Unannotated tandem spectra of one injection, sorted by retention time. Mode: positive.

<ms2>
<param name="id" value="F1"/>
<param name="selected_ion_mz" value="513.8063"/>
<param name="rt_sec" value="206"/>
<mass>89.059 133.084 166.087 177.112 188.104 210.117 232.129 254.141 276.156 494.297 502.816 505.295 505.800 506.304</mass>
<relInt>100 94 18 57 41 22 32 18 26 32 30 67 26 19</relInt>
</ms2>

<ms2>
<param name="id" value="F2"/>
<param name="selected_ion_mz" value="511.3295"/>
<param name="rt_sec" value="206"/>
<mass>87.045 89.059 133.085 144.074 166.090 177.111 188.103 210.115 221.137 232.124 494.807 502.814 505.297 508.253</mass>
<relInt>18 83 100 17 19 31 18 25 22 20 15 31 20 25</relInt>
</ms2>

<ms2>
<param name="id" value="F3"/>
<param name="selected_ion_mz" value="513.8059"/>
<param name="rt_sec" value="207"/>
<mass>89.059 133.084 144.078 166.088 177.113 210.116 221.137 232.128 254.144 276.156 494.290 502.812 505.292 505.792</mass>
<relInt>100 88 28 14 59 20 19 37 17 16 24 24 56 43</relInt>
</ms2>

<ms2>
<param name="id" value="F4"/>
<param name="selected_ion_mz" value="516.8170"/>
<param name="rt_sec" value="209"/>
<mass>80.055 87.042 89.060 102.067 103.040 111.074 131.072 133.085 155.104 168.107 177.111 221.139 243.151 265.166</mass>
<relInt>13 9 100 20 26 7 8 68 7 7 88 24 10 17</relInt>
</ms2>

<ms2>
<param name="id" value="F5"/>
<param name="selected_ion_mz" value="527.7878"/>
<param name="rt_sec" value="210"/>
<mass>89.058 103.037 103.073 117.089 133.085 147.063 166.090 177.112 217.103 221.138 239.118 261.132 519.271 527.782</mass>
<relInt>100 99 30 26 85 39 25 67 35 37 31 38 32 88</relInt>
</ms2>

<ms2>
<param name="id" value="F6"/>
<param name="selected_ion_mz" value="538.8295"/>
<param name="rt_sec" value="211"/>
<mass>89.059 90.063 102.067 103.037 131.072 133.085 146.094 155.098 177.112 195.091 199.126 221.138 243.154 265.164</mass>
<relInt>84 12 10 28 14 100 7 18 36 10 24 29 11 8</relInt>
</ms2>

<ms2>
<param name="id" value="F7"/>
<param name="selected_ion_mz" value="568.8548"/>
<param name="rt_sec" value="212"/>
<mass>89.059 124.081 133.085 144.078 166.090 177.112 210.111 221.136 232.131 265.164 276.155 565.833 567.303 568.857</mass>
<relInt>100 20 91 25 23 65 25 37 23 22 17 17 97 28</relInt>
</ms2>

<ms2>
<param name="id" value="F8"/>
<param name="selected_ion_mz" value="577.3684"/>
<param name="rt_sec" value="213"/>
<mass>89.059 133.084 144.078 177.111 188.103 221.134 243.153 265.164 560.849 568.856 569.359 571.329 574.290 577.366</mass>
<relInt>50 67 25 57 14 14 20 17 15 54 30 100 20 27</relInt>
</ms2>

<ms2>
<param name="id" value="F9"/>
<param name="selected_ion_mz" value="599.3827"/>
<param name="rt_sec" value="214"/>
<mass>89.059 133.085 177.112 188.109 221.139 232.128 590.868 591.373 592.367 593.350 593.844 594.355 597.335 599.379</mass>
<relInt>59 96 100 28 22 30 46 46 24 68 20 23 21 48</relInt>
</ms2>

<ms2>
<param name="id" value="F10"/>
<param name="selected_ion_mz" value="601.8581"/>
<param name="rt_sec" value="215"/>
<mass>87.043 89.059 133.085 175.099 177.114 221.137 276.154 590.871 591.357 593.348 593.852 599.381 599.889 601.860</mass>
<relInt>25 62 89 21 39 22 22 31 23 43 21 45 22 100</relInt>
</ms2>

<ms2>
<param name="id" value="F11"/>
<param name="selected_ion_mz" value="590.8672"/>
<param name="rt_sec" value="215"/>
<mass>87.045 89.060 103.037 111.070 124.080 133.085 166.089 177.112 221.134 243.152 254.143 265.162 295.691 589.314</mass>
<relInt>31 100 14 13 15 87 26 72 14 26 15 15 15 64</relInt>
</ms2>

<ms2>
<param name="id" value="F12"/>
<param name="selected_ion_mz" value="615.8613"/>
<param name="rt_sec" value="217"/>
<mass>89.059 103.038 131.072 133.085 144.077 175.099 177.112 188.105 221.140 227.925 232.130 245.935 254.143 613.390</mass>
<relInt>78 14 15 100 27 11 52 22 25 10 13 18 13 12</relInt>
</ms2>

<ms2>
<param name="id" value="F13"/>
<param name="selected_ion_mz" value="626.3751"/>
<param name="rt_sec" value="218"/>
<mass>89.058 133.084 177.112 199.123 221.137 245.938 274.933 541.008 615.861 622.032 623.032 623.871 624.033 624.378</mass>
<relInt>19 20 12 4 8 4 5 10 4 4 100 5 28 8</relInt>
</ms2>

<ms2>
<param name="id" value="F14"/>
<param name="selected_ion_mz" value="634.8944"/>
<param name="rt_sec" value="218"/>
<mass>87.042 89.059 117.090 133.084 177.112 199.122 210.114 221.137 232.126 283.175 295.695 631.359 633.338 634.897</mass>
<relInt>14 100 16 86 47 17 16 27 18 14 18 21 67 34</relInt>
</ms2>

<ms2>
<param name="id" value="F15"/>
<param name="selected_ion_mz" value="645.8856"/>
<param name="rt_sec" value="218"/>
<mass>89.060 117.092 133.084 144.074 177.110 221.137 634.898 635.399 637.369 637.881 643.413 643.901 644.013 645.883</mass>
<relInt>34 14 36 11 28 13 36 20 18 13 24 31 13 100</relInt>
</ms2>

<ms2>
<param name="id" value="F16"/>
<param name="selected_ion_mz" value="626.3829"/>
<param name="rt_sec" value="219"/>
<mass>89.059 103.039 133.085 177.112 199.126 221.138 229.921 289.945 323.161 476.999 541.008 622.026 623.031 624.032</mass>
<relInt>12 5 10 9 5 4 4 4 9 4 6 8 100 30</relInt>
</ms2>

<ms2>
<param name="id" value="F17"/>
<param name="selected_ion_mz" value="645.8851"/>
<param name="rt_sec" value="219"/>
<mass>89.059 133.085 166.089 177.109 199.125 221.136 222.139 243.150 361.146 634.888 637.887 643.401 643.907 645.883</mass>
<relInt>59 100 19 28 15 12 16 12 15 12 16 13 18 65</relInt>
</ms2>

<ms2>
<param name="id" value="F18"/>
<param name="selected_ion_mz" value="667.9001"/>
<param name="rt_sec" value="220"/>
<mass>89.059 124.078 133.085 144.077 155.105 177.111 221.133 622.018 656.906 657.399 659.388 665.426 665.924 667.898</mass>
<relInt>45 30 79 19 19 36 26 24 41 32 38 41 35 100</relInt>
</ms2>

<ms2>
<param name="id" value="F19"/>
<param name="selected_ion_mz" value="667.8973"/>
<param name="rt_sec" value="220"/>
<mass>89.058 133.086 144.076 166.085 177.110 221.136 656.900 657.419 659.374 659.890 665.417 665.921 666.385 667.900</mass>
<relInt>59 100 17 15 32 28 25 19 20 22 49 37 14 84</relInt>
</ms2>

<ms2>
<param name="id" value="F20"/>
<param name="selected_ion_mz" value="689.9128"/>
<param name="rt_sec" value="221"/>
<mass>89.059 122.063 133.084 144.077 177.115 188.100 262.121 266.125 678.922 681.402 681.907 687.433 687.941 689.915</mass>
<relInt>62 17 40 25 32 14 12 11 28 14 23 37 48 100</relInt>
</ms2>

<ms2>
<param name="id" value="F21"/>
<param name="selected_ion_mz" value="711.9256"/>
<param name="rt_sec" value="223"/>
<mass>89.058 124.084 133.085 177.117 251.124 283.172 618.159 700.924 702.448 703.395 704.413 709.449 709.961 711.923</mass>
<relInt>66 21 96 29 24 26 25 23 21 25 27 100 69 83</relInt>
</ms2>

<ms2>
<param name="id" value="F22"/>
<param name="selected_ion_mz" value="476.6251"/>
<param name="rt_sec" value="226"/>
<mass>80.054 89.059 102.066 133.084 134.088 155.099 166.092 168.110 177.116 178.115 199.127 210.112 221.139 279.160</mass>
<relInt>17 100 33 54 10 27 10 16 34 16 31 15 24 9</relInt>
</ms2>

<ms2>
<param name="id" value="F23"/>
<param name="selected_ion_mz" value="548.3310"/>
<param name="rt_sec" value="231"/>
<mass>89.060 117.092 133.088 166.091 177.110 188.101 189.041 199.123 210.114 232.129 254.146 265.166 519.319 545.293</mass>
<relInt>89 18 69 20 100 42 20 32 42 24 19 19 18 21</relInt>
</ms2>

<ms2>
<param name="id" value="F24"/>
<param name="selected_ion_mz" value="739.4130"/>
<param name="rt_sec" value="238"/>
<mass>79.053 164.922 175.104 294.137 350.130 400.243 451.200 523.836 628.752 634.371 663.148 736.456 737.400 739.410</mass>
<relInt>12 8 8 8 9 8 8 9 8 8 8 10 8 100</relInt>
</ms2>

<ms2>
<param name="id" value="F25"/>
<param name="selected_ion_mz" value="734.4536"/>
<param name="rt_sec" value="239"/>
<mass>89.057 133.084 177.115 213.158 215.130 259.167 317.165 381.899 407.698 494.206 507.182 536.015 699.401 734.458</mass>
<relInt>13 10 8 12 59 15 8 8 8 10 8 8 11 100</relInt>
</ms2>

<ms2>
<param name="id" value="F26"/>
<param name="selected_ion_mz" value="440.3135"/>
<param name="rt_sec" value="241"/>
<mass>128.069 150.128 160.113 165.066 176.145 177.113 233.066 257.144 279.179 403.117 424.236 425.303 438.309 440.315</mass>
<relInt>3 5 5 4 5 4 4 5 3 3 4 5 5 100</relInt>
</ms2>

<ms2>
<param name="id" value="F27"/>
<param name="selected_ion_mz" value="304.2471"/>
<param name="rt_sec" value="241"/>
<mass>118.086 138.088 162.093 164.092 171.013 177.099 194.941 214.144 218.103 234.005 251.153 260.198 302.230 304.251</mass>
<relInt>50 11 11 26 10 14 14 12 18 11 11 10 10 100</relInt>
</ms2>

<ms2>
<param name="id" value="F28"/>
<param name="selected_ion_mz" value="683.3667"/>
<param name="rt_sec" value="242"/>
<mass>133.085 168.106 192.101 194.117 220.096 222.111 248.093 266.103 267.108 303.167 319.193 345.178 391.183 622.363</mass>
<relInt>14 11 28 32 15 11 12 100 14 50 17 10 38 11</relInt>
</ms2>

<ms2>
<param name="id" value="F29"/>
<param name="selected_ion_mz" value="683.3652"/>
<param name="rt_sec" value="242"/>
<mass>133.083 178.089 192.100 194.117 204.103 205.099 266.101 303.166 319.199 329.182 345.181 389.167 391.186 683.360</mass>
<relInt>26 24 17 24 27 15 77 35 19 24 13 20 100 26</relInt>
</ms2>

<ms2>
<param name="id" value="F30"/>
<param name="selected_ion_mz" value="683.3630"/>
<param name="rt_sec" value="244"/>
<mass>192.100 194.117 204.103 220.095 266.102 267.110 291.168 293.185 303.171 319.197 389.179 391.184 392.182 681.343</mass>
<relInt>18 62 22 16 100 16 17 16 36 12 11 66 24 16</relInt>
</ms2>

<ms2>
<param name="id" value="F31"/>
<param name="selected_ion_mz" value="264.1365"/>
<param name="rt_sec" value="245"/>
<mass>103.053 146.058 159.066 172.075 173.087 186.088 200.145 239.871 240.886 241.036 247.098 253.131 262.120 264.137</mass>
<relInt>3 3 4 14 7 7 3 3 3 3 4 8 3 100</relInt>
</ms2>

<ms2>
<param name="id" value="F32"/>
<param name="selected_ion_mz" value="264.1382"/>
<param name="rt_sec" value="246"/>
<mass>84.957 111.079 120.045 125.095 159.069 160.076 172.075 173.085 186.090 207.094 234.078 262.125 264.137</mass>
<relInt>2 2 2 3 5 3 21 7 3 3 3 3 100</relInt>
</ms2>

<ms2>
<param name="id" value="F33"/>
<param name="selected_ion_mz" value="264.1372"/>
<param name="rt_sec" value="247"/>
<mass>121.064 148.070 155.087 156.057 156.996 172.077 173.024 173.079 199.110 205.085 205.860 247.118 247.168 264.138</mass>
<relInt>4 4 4 6 4 11 5 7 4 5 4 4 4 100</relInt>
</ms2>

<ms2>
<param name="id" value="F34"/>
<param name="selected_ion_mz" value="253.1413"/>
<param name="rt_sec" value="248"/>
<mass>81.069 84.082 157.989 188.996 201.862 218.121 236.022 237.101 238.131</mass>
<relInt>65 100 58 75 42 48 63 38 40</relInt>
</ms2>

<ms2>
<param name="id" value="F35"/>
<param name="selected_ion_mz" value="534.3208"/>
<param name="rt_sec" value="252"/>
<mass>89.059 102.064 133.083 198.128 202.113 224.134 232.128 239.152 253.138 256.129 488.314 532.267 532.310 534.320</mass>
<relInt>25 17 19 16 10 13 16 12 15 10 19 15 18 100</relInt>
</ms2>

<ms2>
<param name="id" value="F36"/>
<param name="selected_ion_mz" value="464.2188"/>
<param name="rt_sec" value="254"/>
<mass>279.103 321.122 322.125 339.132 340.132 341.152 441.028 444.292 445.322 449.294 461.264 461.336 462.270 464.212</mass>
<relInt>9 24 6 100 21 7 7 7 7 9 7 8 7 32</relInt>
</ms2>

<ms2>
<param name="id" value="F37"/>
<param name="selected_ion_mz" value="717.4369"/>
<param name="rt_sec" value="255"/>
<mass>105.069 133.082 147.077 207.138 213.170 267.179 295.205 296.212 313.216 341.205 342.222 359.222 360.223 381.216</mass>
<relInt>7 8 9 9 9 9 13 13 33 21 8 100 10 8</relInt>
</ms2>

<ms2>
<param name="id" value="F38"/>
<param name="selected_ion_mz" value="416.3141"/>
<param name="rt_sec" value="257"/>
<mass>91.053 126.092 140.110 149.133 152.108 158.096 161.130 187.101 204.015 230.121 263.152 344.240 414.320 416.316</mass>
<relInt>4 5 5 8 8 5 6 5 5 11 5 5 10 100</relInt>
</ms2>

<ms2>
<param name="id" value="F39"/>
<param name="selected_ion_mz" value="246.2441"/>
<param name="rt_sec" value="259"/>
<mass>82.072 85.068 88.078 103.022 117.068 124.086 142.926 146.044 159.069 172.073 186.088 228.232 231.136 246.243</mass>
<relInt>3 4 3 3 4 12 3 4 7 4 7 8 5 100</relInt>
</ms2>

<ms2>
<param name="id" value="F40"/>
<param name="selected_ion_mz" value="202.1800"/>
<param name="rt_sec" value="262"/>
<mass>86.059 111.042 121.104 125.963 145.104 150.974 156.175 174.183 175.186 182.959 184.167 184.202 185.210 202.176</mass>
<relInt>4 2 5 5 3 4 4 51 5 7 12 10 4 100</relInt>
</ms2>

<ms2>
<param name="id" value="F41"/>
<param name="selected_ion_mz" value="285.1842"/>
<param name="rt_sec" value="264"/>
<mass>81.069 107.082 121.063 121.098 123.115 135.081 147.117 149.131 151.112 159.074 185.086 251.194 267.171 285.181</mass>
<relInt>7 7 100 7 9 17 30 5 51 8 6 8 10 87</relInt>
</ms2>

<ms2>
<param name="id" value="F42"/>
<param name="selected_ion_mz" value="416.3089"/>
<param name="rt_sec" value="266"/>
<mass>84.079 132.087 137.082 153.112 157.100 208.179 230.119 231.119 285.194 297.146 333.095 335.118 354.174 399.212</mass>
<relInt>39 34 31 35 51 32 100 51 31 35 34 33 37 32</relInt>
</ms2>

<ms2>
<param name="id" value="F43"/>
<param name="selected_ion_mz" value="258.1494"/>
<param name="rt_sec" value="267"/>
<mass>128.048 130.065 145.054 154.063 159.067 161.084 162.052 174.057 183.066 184.075 198.091 199.094 240.136 258.147</mass>
<relInt>3 3 5 3 5 3 6 5 7 19 10 3 6 100</relInt>
</ms2>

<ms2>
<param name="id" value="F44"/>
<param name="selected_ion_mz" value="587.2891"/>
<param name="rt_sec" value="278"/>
<mass>133.084 213.124 221.142 244.170 253.924 271.141 299.140 300.141 301.158 510.261 526.307 585.261 585.298 587.286</mass>
<relInt>16 8 8 14 8 8 70 17 12 9 8 12 8 100</relInt>
</ms2>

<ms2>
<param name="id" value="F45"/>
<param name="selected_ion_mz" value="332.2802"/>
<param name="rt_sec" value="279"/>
<mass>88.074 93.068 109.102 111.044 118.085 146.080 196.079 199.044 208.862 253.176 279.235 288.256 289.256 332.281</mass>
<relInt>7 7 6 6 28 12 7 8 7 6 7 6 7 100</relInt>
</ms2>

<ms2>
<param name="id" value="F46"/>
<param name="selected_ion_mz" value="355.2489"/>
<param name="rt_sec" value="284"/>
<mass>83.008 91.051 94.075 107.049 121.061 131.079 135.119 171.114 180.074 221.134 230.206 332.721 337.244 355.245</mass>
<relInt>6 11 8 7 8 6 14 7 7 8 6 7 8 100</relInt>
</ms2>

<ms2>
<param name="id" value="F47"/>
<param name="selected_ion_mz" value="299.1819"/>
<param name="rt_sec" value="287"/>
<mass>85.066 85.098 119.081 123.118 135.113 137.133 141.090 163.156 191.178 257.242 265.188 279.232 283.176 299.185</mass>
<relInt>9 8 12 8 12 15 8 9 15 8 8 16 11 100</relInt>
</ms2>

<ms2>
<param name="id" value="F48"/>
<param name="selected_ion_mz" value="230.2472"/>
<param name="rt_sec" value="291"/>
<mass>81.068 86.101 154.089 158.103 174.174 189.203 212.228 213.145 222.745 230.250</mass>
<relInt>6 5 4 6 6 6 5 4 9 100</relInt>
</ms2>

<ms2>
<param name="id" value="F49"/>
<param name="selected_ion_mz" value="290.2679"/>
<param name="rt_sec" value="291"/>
<mass>120.080 127.064 215.080 242.249 243.124 243.255 264.100 273.185 288.249 288.294 290.271</mass>
<relInt>5 3 4 39 5 11 7 5 4 4 100</relInt>
</ms2>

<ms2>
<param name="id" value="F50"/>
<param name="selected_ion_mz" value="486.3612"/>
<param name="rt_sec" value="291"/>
<mass>97.095 119.081 147.081 164.143 176.148 180.103 205.157 210.146 223.171 435.318 443.355 484.301 484.339 486.357</mass>
<relInt>4 4 4 8 7 6 10 5 4 4 6 6 11 100</relInt>
</ms2>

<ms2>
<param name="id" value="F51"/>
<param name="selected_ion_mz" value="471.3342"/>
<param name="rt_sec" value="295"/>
<mass>89.061 133.084 171.137 172.141 453.304 454.301 469.201 469.283 471.336</mass>
<relInt>3 6 100 11 22 4 6 2 3</relInt>
</ms2>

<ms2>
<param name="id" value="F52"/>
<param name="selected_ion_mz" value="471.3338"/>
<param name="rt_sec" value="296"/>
<mass>89.059 133.088 171.136 172.140 177.111 453.306 454.306 469.227 471.336</mass>
<relInt>3 3 100 9 3 13 6 3 4</relInt>
</ms2>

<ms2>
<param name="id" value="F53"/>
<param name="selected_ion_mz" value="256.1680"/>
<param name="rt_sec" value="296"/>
<mass>89.017 121.879 130.062 158.062 159.069 160.072 172.076 173.083 184.073 185.081 186.093 202.869 232.122 256.169</mass>
<relInt>4 4 6 5 58 5 85 18 26 15 9 5 4 100</relInt>
</ms2>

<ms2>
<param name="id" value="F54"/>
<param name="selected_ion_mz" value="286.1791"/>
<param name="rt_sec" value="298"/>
<mass>79.053 132.044 158.057 159.069 176.072 183.063 184.076 186.085 191.187 196.069 212.108 251.204 284.162 286.179</mass>
<relInt>5 7 7 11 6 15 6 6 5 7 6 5 19 100</relInt>
</ms2>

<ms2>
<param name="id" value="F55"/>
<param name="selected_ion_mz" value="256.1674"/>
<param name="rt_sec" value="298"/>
<mass>130.068 159.067 160.076 167.090 169.069 172.076 173.082 184.076 185.081 186.083 232.133 237.071 242.127 256.168</mass>
<relInt>3 36 4 4 3 47 4 25 30 5 4 4 3 100</relInt>
</ms2>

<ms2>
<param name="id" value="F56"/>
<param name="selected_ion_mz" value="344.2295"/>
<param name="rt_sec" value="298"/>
<mass>121.064 135.079 135.117 147.078 161.096 163.147 173.096 267.174 269.189 270.192 297.221 307.206 325.212 344.230</mass>
<relInt>100 11 37 9 10 15 13 7 54 11 28 14 24 11</relInt>
</ms2>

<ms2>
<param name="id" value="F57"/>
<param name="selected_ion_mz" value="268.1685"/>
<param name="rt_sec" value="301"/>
<mass>121.062 158.064 159.068 172.076 183.069 184.073 185.086 186.085 195.068 196.075 210.090 211.095 242.157 268.168</mass>
<relInt>2 3 11 5 8 12 2 2 3 8 19 11 2 100</relInt>
</ms2>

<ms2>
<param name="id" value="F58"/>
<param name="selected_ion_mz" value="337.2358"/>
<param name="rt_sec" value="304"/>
<mass>132.101 137.057 149.101 162.115 255.242 261.227 298.135 313.221 319.162 319.218 335.211 335.268 335.301 337.234</mass>
<relInt>5 4 5 4 7 4 5 5 4 5 10 8 14 100</relInt>
</ms2>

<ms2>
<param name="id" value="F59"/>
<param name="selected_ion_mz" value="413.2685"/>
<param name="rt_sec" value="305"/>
<mass>123.119 171.136 201.167 215.169 249.182 353.959 370.194 370.445 379.265 411.180 411.258 411.308 411.711 413.266</mass>
<relInt>6 12 6 8 6 7 6 7 7 7 19 9 6 100</relInt>
</ms2>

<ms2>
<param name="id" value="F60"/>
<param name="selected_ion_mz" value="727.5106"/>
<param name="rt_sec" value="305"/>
<mass>159.082 222.144 245.218 337.204 337.235 338.238 339.248 413.261 414.998 432.280 576.250 626.977 713.334 725.349</mass>
<relInt>8 8 10 10 100 28 14 49 8 9 10 9 11 15</relInt>
</ms2>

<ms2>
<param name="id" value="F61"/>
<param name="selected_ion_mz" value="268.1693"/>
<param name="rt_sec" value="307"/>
<mass>98.982 145.053 158.059 159.067 172.077 183.067 184.075 196.076 197.081 198.089 210.091 211.097 212.101 268.168</mass>
<relInt>2 2 2 6 3 6 8 5 3 2 21 7 2 100</relInt>
</ms2>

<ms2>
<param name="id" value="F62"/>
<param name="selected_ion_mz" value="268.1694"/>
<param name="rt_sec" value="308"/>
<mass>145.051 159.068 160.072 167.070 183.067 184.074 185.080 196.074 197.082 198.088 210.091 211.097 224.108 268.169</mass>
<relInt>2 7 1 2 8 8 1 6 2 3 18 6 3 100</relInt>
</ms2>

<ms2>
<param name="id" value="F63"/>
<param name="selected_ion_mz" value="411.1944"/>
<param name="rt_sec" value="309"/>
<mass>83.083 107.084 119.084 121.100 147.031 149.131 307.239 345.167 349.191 376.970 405.153 409.214 409.236 411.195</mass>
<relInt>14 16 32 14 11 30 11 14 31 11 12 26 27 100</relInt>
</ms2>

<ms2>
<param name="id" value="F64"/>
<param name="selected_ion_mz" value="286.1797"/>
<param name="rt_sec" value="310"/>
<mass>109.104 146.058 158.061 159.066 174.095 183.066 184.075 198.090 199.096 202.087 211.100 212.102 260.061 286.179</mass>
<relInt>2 2 3 5 2 3 15 7 4 2 2 3 2 100</relInt>
</ms2>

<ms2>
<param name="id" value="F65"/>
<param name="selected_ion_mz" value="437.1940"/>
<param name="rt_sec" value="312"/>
<mass>115.055 144.089 176.999 180.180 202.795 256.934 266.964 315.202 394.163 395.203 407.119 407.158 409.160 437.188</mass>
<relInt>5 6 5 5 5 5 5 6 6 6 8 8 12 100</relInt>
</ms2>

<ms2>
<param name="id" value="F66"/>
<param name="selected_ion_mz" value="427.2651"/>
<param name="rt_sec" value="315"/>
<mass>95.088 211.206 212.218 216.063 217.076 254.248 256.245 273.234 285.242 286.244 287.248 408.248 425.243 427.265</mass>
<relInt>8 5 3 9 4 21 3 3 100 22 4 22 8 8</relInt>
</ms2>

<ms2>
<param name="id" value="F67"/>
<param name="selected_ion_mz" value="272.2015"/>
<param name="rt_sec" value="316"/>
<mass>158.065 159.067 160.066 172.076 173.081 183.067 184.075 185.078 186.071 198.088 212.194 254.247 270.080 270.183</mass>
<relInt>9 35 10 22 6 15 32 16 6 6 6 25 7 100</relInt>
</ms2>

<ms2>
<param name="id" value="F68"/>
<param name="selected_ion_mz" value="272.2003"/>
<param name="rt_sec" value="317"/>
<mass>159.067 160.074 168.080 169.083 172.076 173.079 184.076 185.080 186.091 198.093 199.095 254.248 270.187 272.200</mass>
<relInt>18 6 2 2 8 4 15 7 7 3 3 8 19 100</relInt>
</ms2>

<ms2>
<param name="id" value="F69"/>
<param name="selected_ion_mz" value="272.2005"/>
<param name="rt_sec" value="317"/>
<mass>159.067 168.082 170.057 172.076 173.080 183.066 184.075 185.080 186.086 198.092 199.100 254.249 270.185 272.200</mass>
<relInt>13 2 2 10 2 1 13 6 3 1 1 3 15 100</relInt>
</ms2>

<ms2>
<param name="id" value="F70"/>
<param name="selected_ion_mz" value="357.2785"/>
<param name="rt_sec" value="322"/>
<mass>91.055 96.076 97.062 135.076 143.089 145.101 147.114 149.135 201.130 205.194 229.195 332.200 355.733 357.280</mass>
<relInt>14 11 14 11 12 22 16 17 12 15 14 24 13 100</relInt>
</ms2>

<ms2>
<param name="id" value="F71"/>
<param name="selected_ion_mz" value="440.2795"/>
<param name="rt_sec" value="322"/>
<mass>151.074 155.014 155.060 163.145 222.974 299.259 300.265 358.151 378.092 387.278 394.164 423.173 428.684 440.279</mass>
<relInt>10 16 9 12 9 100 20 14 11 9 10 13 10 12</relInt>
</ms2>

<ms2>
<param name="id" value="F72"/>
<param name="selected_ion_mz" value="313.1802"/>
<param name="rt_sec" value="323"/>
<mass>79.056 81.072 91.054 97.016 143.086 160.074 170.964 185.026 186.051 204.151 259.055 277.213 311.267 313.179</mass>
<relInt>37 35 29 32 29 30 32 52 29 30 36 34 30 100</relInt>
</ms2>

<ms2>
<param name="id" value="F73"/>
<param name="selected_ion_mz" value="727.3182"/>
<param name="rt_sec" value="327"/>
<mass>133.090 180.103 186.132 221.055 225.168 283.205 357.158 413.262 607.301 647.310 665.310 667.290 725.339 727.319</mass>
<relInt>12 13 18 13 39 13 15 14 22 12 20 27 53 100</relInt>
</ms2>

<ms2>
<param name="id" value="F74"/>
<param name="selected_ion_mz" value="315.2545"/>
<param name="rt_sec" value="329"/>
<mass>81.071 113.097 121.102 137.097 139.112 185.114 201.147 203.126 256.255 261.224 279.234 296.254 297.241 313.187</mass>
<relInt>16 13 36 12 34 16 16 29 12 16 100 13 24 24</relInt>
</ms2>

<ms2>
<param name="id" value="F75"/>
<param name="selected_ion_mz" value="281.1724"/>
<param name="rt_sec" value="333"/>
<mass>84.079 91.053 107.085 109.103 121.102 135.117 167.060 168.185 184.070 192.088 211.157 239.116 253.243 281.170</mass>
<relInt>11 8 8 9 7 6 7 12 8 8 11 7 7 100</relInt>
</ms2>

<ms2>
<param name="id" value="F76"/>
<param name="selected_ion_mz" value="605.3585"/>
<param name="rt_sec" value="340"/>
<mass>83.086 117.092 133.061 173.053 179.034 190.081 388.293 416.285 417.288 483.203 490.944 603.418 603.652 605.351</mass>
<relInt>8 9 10 26 13 84 10 36 16 9 9 13 9 100</relInt>
</ms2>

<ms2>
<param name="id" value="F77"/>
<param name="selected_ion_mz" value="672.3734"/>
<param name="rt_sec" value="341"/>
<mass>162.076 177.109 199.169 227.182 292.907 337.192 339.292 340.296 609.281 609.318 610.329 669.311 670.309 672.377</mass>
<relInt>42 11 25 14 14 11 100 24 11 13 12 89 35 60</relInt>
</ms2>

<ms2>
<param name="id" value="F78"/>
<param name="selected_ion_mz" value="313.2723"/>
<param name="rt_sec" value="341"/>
<mass>85.100 89.059 159.068 171.069 172.074 183.068 184.074 185.086 193.121 236.233 296.240 311.220 311.253 313.275</mass>
<relInt>26 23 50 17 16 23 43 21 12 13 16 16 14 100</relInt>
</ms2>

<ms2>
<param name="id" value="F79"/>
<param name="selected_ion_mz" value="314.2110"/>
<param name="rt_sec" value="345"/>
<mass>130.066 158.059 159.068 172.077 175.057 186.092 210.093 252.272 256.263 296.205 296.253 297.264 312.198 314.213</mass>
<relInt>9 4 18 12 4 6 4 8 5 5 6 4 6 100</relInt>
</ms2>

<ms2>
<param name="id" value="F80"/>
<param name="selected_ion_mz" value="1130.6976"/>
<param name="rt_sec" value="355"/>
<mass>216.065 308.294 339.289 340.291 419.256 462.297 480.308 481.311 482.311</mass>
<relInt>4 2 43 9 2 7 100 25 5</relInt>
</ms2>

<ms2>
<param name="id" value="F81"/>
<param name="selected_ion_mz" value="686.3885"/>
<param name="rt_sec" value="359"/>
<mass>133.088 162.075 194.116 221.143 297.242 303.706 353.307 354.310 373.269 508.311 683.406 683.900 684.329 686.384</mass>
<relInt>20 63 8 9 18 9 100 32 9 11 17 10 11 87</relInt>
</ms2>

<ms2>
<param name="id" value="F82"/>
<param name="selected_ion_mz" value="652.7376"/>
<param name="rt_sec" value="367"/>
<mass>89.060 133.084 165.091 166.089 177.111 247.205 291.230 407.202 451.227 647.059 647.395 650.750 651.077 652.734</mass>
<relInt>86 100 21 27 44 32 22 36 30 24 30 53 26 88</relInt>
</ms2>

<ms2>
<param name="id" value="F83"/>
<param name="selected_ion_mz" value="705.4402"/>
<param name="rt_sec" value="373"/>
<mass>89.059 133.085 177.111 221.138 227.200 228.204 243.149 247.205 291.232 685.476 702.500 702.944 703.446 703.506</mass>
<relInt>21 29 18 8 100 18 6 10 9 6 37 55 40 21</relInt>
</ms2>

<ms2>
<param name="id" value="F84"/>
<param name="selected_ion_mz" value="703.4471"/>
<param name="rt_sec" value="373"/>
<mass>89.059 133.085 177.111 221.138 227.200 228.203 247.206 291.231 685.480 694.424 700.468 700.970 701.469 703.448</mass>
<relInt>25 30 18 10 100 16 7 10 8 6 13 10 7 27</relInt>
</ms2>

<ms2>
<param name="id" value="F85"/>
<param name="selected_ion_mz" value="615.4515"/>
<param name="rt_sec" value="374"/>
<mass>85.101 89.059 121.063 133.085 177.111 221.138 227.200 228.204 243.151 247.207 597.421 598.432 606.381 615.449</mass>
<relInt>3 11 4 16 7 4 100 17 3 5 12 3 3 10</relInt>
</ms2>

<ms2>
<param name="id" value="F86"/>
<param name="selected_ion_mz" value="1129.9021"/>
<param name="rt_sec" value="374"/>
<mass>149.132 209.153 223.168 249.183 263.201 323.273 341.285 342.289 359.294 360.297 361.301 735.590 753.604 754.612</mass>
<relInt>4 4 3 5 5 9 13 4 100 23 4 8 26 13</relInt>
</ms2>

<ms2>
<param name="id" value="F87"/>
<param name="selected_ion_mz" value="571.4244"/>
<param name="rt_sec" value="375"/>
<mass>89.059 121.066 133.086 177.111 199.125 221.139 227.200 228.204 229.207 553.396 554.399 562.852 571.423</mass>
<relInt>7 2 8 5 2 2 100 15 2 13 4 2 9</relInt>
</ms2>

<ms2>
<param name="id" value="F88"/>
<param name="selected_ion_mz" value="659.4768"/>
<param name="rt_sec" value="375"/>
<mass>89.059 121.063 133.085 165.090 177.111 221.138 227.200 228.203 247.206 291.228 641.450 642.450 656.946 659.475</mass>
<relInt>15 4 11 3 8 4 100 19 5 4 10 3 4 13</relInt>
</ms2>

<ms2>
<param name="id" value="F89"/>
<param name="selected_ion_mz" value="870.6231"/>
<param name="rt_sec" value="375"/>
<mass>216.063 322.307 353.305 354.309 433.268 476.316 494.324 495.326 496.332 629.320 749.371 809.388 867.438 868.445</mass>
<relInt>5 6 56 16 2 8 100 27 4 2 2 2 6 4</relInt>
</ms2>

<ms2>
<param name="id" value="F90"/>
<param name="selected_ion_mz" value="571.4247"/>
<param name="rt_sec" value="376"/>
<mass>89.060 133.085 177.112 227.200 228.205 553.395 554.398 571.419</mass>
<relInt>9 9 4 100 12 13 5 6</relInt>
</ms2>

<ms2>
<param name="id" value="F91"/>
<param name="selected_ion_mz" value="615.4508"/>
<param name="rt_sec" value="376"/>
<mass>89.059 121.065 133.084 177.110 221.138 227.200 228.204 597.419 598.426 606.384 615.451</mass>
<relInt>11 2 9 4 3 100 15 8 3 2 12</relInt>
</ms2>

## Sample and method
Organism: Homo sapiens
Acquired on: maXis impact HD
Method: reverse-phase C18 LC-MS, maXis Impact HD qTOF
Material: stool (fecal swab)
Extract: 90% ethanol-water
Project: American Gut Phase 1 - Metabolomics
Tags: human, stool, fecal, metabolome
